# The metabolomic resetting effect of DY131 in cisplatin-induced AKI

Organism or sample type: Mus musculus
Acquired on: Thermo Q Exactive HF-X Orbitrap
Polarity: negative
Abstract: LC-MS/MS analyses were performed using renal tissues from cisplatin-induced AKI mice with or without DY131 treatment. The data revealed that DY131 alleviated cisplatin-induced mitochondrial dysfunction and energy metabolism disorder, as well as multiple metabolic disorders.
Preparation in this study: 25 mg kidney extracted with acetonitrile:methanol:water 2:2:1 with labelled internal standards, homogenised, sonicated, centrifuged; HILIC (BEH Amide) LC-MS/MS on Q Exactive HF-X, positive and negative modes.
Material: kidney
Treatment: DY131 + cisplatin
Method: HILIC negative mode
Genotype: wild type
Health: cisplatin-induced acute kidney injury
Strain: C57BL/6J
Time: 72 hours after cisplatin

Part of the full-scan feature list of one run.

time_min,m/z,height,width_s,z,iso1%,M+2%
5.91,160.910,2.5e4,26,-,-,-
5.91,243.091,1.9e4,4,-,-,-
5.91,241.217,1.4e4,14,-,-,-
5.91,214.832,1.4e4,19,-,-,-
5.92,241.011,4.8e4,5,-,-,-
5.92,428.071,1.3e4,11,-,-,-
5.92,192.066,1.2e4,22,-,-,-
5.94,205.082,7.3e4,4,-,-,-
5.94,217.107,2.7e4,6,-,-,-
5.96,191.055,4.6e4,4,-,-,-
5.96,237.061,1.7e4,17,-,-,-
5.99,163.024,1.2e5,9,-,-,-
5.99,165.040,4.4e4,9,-,-,-
5.99,230.102,4.4e4,3,-,-,-
5.99,182.031,3.7e4,28,-,-,-
5.99,78.958,2.5e4,5,-,-,-
5.99,241.119,2.2e4,4,-,-,-
5.99,278.929,1.4e4,11,-,-,-
5.99,106.040,1.2e4,12,-,-,-
5.99,299.005,1.1e4,11,-,-,-
5.99,236.105,7.7e3,8,-,-,-
6.00,145.061,6.5e4,7,-,-,-
6.00,185.081,3.1e4,11,-,-,-
6.00,264.040,2.7e4,5,-,-,-
6.00,360.035,2.5e4,6,-,-,-
6.00,205.866,1.7e4,13,-,-,-
6.00,234.025,1.5e4,5,-,-,-
6.00,335.040,1.4e4,11,-,-,-
6.00,108.044,9.9e3,9,-,-,-
6.00,236.918,8.4e3,11,-,-,-
6.02,172.024,2.5e5,4,-,-,-
6.02,199.035,6.2e4,4,-,-,-
6.02,126.030,5.6e4,32,-,-,-
6.02,240.098,2.0e4,7,-,-,-
6.02,269.212,1.7e4,24,-,-,-
6.02,265.075,1.4e4,13,-,-,-
6.02,186.113,1.2e4,18,-,-,-
6.02,219.007,9.9e3,8,-,-,-
6.04,179.037,6.1e4,11,-,-,-
6.04,166.050,3.8e4,30,-,-,-
6.04,73.028,3.6e4,29,-,-,-
6.04,297.243,2.5e4,10,-,-,-
6.04,93.008,2.4e4,25,-,-,-
6.04,164.034,2.1e4,7,-,-,-
6.04,204.052,1.3e4,15,-,-,-
6.05,129.018,7.3e4,10,-,-,-
6.07,216.050,2.5e4,7,-,-,-
6.07,234.007,2.3e4,5,-,-,-
6.08,181.013,3.2e4,24,-,-,-
6.08,162.055,2.7e4,23,-,-,-
6.10,150.041,9.6e4,29,-,-,-
6.10,284.267,1.7e4,13,-,-,-
6.10,303.233,1.5e4,26,-,-,-
6.12,96.959,4.6e4,6,-,-,-
6.12,258.109,4.1e4,3,-,-,-
6.12,173.985,3.6e4,7,-,-,-
6.12,254.015,3.4e4,9,-,-,-
6.12,315.081,3.1e4,10,-,-,-
6.12,122.975,3.0e4,10,-,-,-
6.12,190.036,2.5e4,13,-,-,-
6.12,227.201,2.0e4,11,-,-,-
6.18,252.046,2.7e5,4,-,-,-
6.21,129.055,9.0e4,31,-,-,-
6.22,172.957,2.1e5,3,-,-,-
6.22,176.034,7.9e4,59,-,-,-
6.24,299.005,6.5e4,4,-,-,-
6.25,123.901,2.7e5,60,-,-,-
6.25,259.129,2.0e5,4,-,-,-
6.25,125.899,1.3e5,42,-,-,-
6.27,248.059,4.3e4,4,-,-,-
6.27,164.034,2.1e4,12,-,-,-
6.28,203.028,1.7e5,11,-,-,-
6.28,93.008,2.0e4,15,-,-,-
6.30,206.154,4.0e4,30,-,-,-
6.30,243.098,2.4e4,4,-,-,-
6.31,103.955,1.6e4,7,-,-,-
6.33,168.102,1.6e4,8,-,-,-
6.35,174.991,5.5e4,29,-,-,-
6.35,242.079,4.9e4,4,-,-,-
6.35,96.959,2.8e4,9,-,-,-
6.35,342.020,1.1e4,7,-,-,-
6.36,159.029,1.3e5,5,-,-,-
6.36,183.076,2.5e4,6,-,-,-
6.36,284.267,2.0e4,10,-,-,-
6.36,169.086,2.0e4,7,-,-,-
6.36,212.834,1.3e4,6,-,-,-
6.38,182.031,4.1e4,14,-,-,-
6.39,228.087,2.7e5,4,-,-,-
6.39,290.019,2.4e5,4,-,-,-
6.39,265.083,9.2e4,4,-,-,-
6.39,320.037,9.1e4,10,-,-,-
6.39,71.013,7.0e4,7,-,-,-
6.39,193.035,5.9e4,12,-,-,-
6.39,163.024,4.9e4,10,-,-,-
6.39,309.170,4.8e4,29,-,-,-
6.39,191.019,3.3e4,18,-,-,-
6.39,139.025,2.3e4,13,-,-,-
6.39,254.015,2.1e4,17,-,-,-
6.39,140.009,2.1e4,11,-,-,-
6.39,241.093,1.5e4,10,-,-,-
6.41,232.013,4.3e4,6,-,-,-
6.41,235.953,3.8e4,11,-,-,-
6.41,133.013,3.6e4,8,-,-,-
6.41,82.953,3.1e4,11,-,-,-
6.41,196.993,2.8e4,13,-,-,-
6.41,172.001,2.8e4,5,-,-,-
6.41,209.045,2.4e4,21,-,-,-
6.41,207.063,2.2e4,10,-,-,-
6.41,227.201,1.9e4,8,-,-,-
6.41,208.934,1.8e4,8,-,-,-
6.41,76.028,1.7e4,6,-,-,-
6.41,302.072,1.5e4,4,-,-,-
6.41,431.071,1.4e4,8,-,-,-
6.41,167.118,1.3e4,9,-,-,-
6.41,194.081,1.2e4,11,-,-,-
6.42,105.018,4.7e4,22,-,-,-
6.42,86.024,3.4e4,28,-,-,-
6.42,145.049,3.4e4,12,-,-,-
6.42,280.236,2.9e4,29,-,-,-
6.42,225.168,2.5e4,10,-,-,-
6.42,212.092,1.8e4,14,-,-,-
6.42,216.051,1.2e4,5,-,-,-
6.44,213.051,6.3e4,5,-,-,-
6.44,239.077,2.8e4,7,-,-,-
6.44,194.905,2.7e4,14,-,-,-
6.44,154.036,2.4e4,14,-,-,-
6.44,398.123,1.6e4,7,-,-,-
6.44,295.227,1.5e4,27,-,-,-
6.45,337.078,9.5e4,4,-,-,-
6.45,146.024,3.7e4,12,-,-,-
6.45,158.045,3.6e4,4,-,-,-
6.45,166.983,3.5e4,16,-,-,-
6.45,315.081,3.4e4,11,-,-,-
6.45,202.035,2.1e4,5,-,-,-
6.45,186.113,1.4e4,14,-,-,-
6.47,159.065,8.8e4,6,-,-,-
6.47,127.014,5.1e4,8,-,-,-
6.47,299.101,4.6e4,4,-,-,-
6.49,297.003,4.2e4,9,-,-,-
6.49,360.035,2.6e4,6,-,-,-
6.49,189.978,2.3e4,5,-,-,-
6.50,164.038,5.2e4,4,-,-,-
6.50,277.086,3.4e4,4,-,-,-
6.50,160.039,1.8e4,17,-,-,-
6.50,169.061,1.4e4,7,-,-,-
6.52,115.039,1.6e5,25,-,-,-
6.52,80.964,2.4e4,5,-,-,-
6.52,79.956,2.4e4,29,-,-,-
6.52,293.176,2.2e4,27,-,-,-
6.52,140.034,2.0e4,14,-,-,-
6.52,169.992,1.7e4,8,-,-,-
6.53,137.034,3.7e4,18,-,-,-
6.55,102.055,1.6e5,7,-,-,-
6.55,168.102,1.8e4,12,-,-,-
6.56,308.098,7.0e4,6,-,-,-
6.56,166.050,4.2e4,42,-,-,-
6.58,227.064,1.7e5,6,-,-,-
6.58,189.087,1.2e5,5,-,-,-
6.58,167.043,8.5e4,6,-,-,-
6.58,291.130,8.4e4,4,-,-,-
6.58,481.164,6.3e4,4,-,-,-
6.58,125.034,6.0e4,8,-,-,-
6.58,147.945,4.3e4,16,-,-,-
6.58,282.251,3.6e4,18,-,-,-
6.58,214.071,2.8e4,7,-,-,-
6.58,212.032,2.4e4,10,-,-,-
6.60,143.034,2.2e5,6,-,-,-
6.60,109.039,6.8e4,11,-,-,-
6.60,323.037,6.8e4,16,-,-,-
6.60,173.008,4.6e4,7,-,-,-
6.60,185.081,2.3e4,9,-,-,-
6.60,93.008,2.1e4,9,-,-,-
6.61,137.023,4.3e4,12,-,-,-
6.61,208.057,2.4e4,5,-,-,-
6.61,284.267,2.3e4,14,-,-,-
6.61,303.232,2.0e4,26,-,-,-
6.63,85.028,2.5e5,4,-,-,-
6.63,130.086,1.5e5,176,-,-,-
6.63,327.181,4.8e4,26,-,-,-
6.63,294.029,2.0e4,8,-,-,-
6.63,211.082,1.6e4,7,-,-,-
6.63,234.975,1.5e4,27,-,-,-
6.64,210.007,7.5e4,4,-,-,-
6.64,71.013,4.3e4,5,-,-,-
6.64,272.086,3.9e4,5,-,-,-
6.64,377.059,2.6e4,10,-,-,-
6.64,194.905,1.7e4,6,-,-,-
6.64,269.212,1.4e4,6,-,-,-
6.66,188.067,1.0e5,4,-,-,-
6.66,245.113,8.8e4,4,-,-,-
6.66,100.003,3.1e4,28,-,-,-
6.66,184.061,2.7e4,5,-,-,-
6.66,297.243,2.5e4,29,-,-,-
6.66,192.066,1.4e4,9,-,-,-
6.67,113.034,1.2e5,6,-,-,-
6.67,202.035,7.3e4,5,-,-,-
6.67,299.097,5.5e4,5,-,-,-
6.67,254.015,1.8e4,7,-,-,-
6.67,315.081,1.5e4,5,-,-,-
6.69,189.076,2.2e5,4,-,-,-
